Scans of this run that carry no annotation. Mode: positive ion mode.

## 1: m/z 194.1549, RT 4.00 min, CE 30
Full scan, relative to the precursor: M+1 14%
m_z = { 135.044, 194.155 };
rel = { 4, 100 };

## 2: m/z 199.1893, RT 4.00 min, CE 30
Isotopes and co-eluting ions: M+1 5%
m_z = { 74.097, 199.189 };
rel = { 1, 100 };

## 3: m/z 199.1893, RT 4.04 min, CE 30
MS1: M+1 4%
m_z = { 74.097, 199.189 };
rel = { 1, 100 };

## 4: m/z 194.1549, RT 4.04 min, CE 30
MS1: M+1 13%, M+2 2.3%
m_z = { 98.060, 135.044, 194.155 };
rel = { 1, 4, 100 };

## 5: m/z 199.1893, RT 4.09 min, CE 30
m_z = { 74.097, 83.086, 100.076, 199.189 };
rel = { 1, 1, 1, 100 };

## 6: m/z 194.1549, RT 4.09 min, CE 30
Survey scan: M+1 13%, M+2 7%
m_z = { 98.060, 135.044, 194.155 };
rel = { 1, 4, 100 };

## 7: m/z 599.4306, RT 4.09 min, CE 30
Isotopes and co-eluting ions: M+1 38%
m_z = { 149.851, 599.430 };
rel = { 1, 100 };

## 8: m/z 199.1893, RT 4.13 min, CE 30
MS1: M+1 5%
m_z = { 74.097, 199.189 };
rel = { 1, 100 };

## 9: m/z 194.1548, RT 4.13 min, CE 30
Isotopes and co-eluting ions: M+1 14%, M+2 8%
m_z = { 98.060, 135.045, 194.155 };
rel = { 1, 4, 100 };

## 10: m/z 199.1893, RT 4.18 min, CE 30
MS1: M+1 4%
m_z = { 74.097, 83.086, 197.056, 199.189 };
rel = { 1, 1, 1, 100 };

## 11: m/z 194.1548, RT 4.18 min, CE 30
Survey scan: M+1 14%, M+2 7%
m_z = { 98.060, 135.045, 194.155 };
rel = { 1, 4, 100 };

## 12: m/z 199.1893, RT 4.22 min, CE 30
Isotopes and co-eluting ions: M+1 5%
m_z = { 74.097, 111.117, 199.189 };
rel = { 1, 1, 100 };

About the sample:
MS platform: Thermo Q Exactive Plus Orbitrap
Method: CSH, positive mode
Run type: pooled QC
This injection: material: Jejunum
Title: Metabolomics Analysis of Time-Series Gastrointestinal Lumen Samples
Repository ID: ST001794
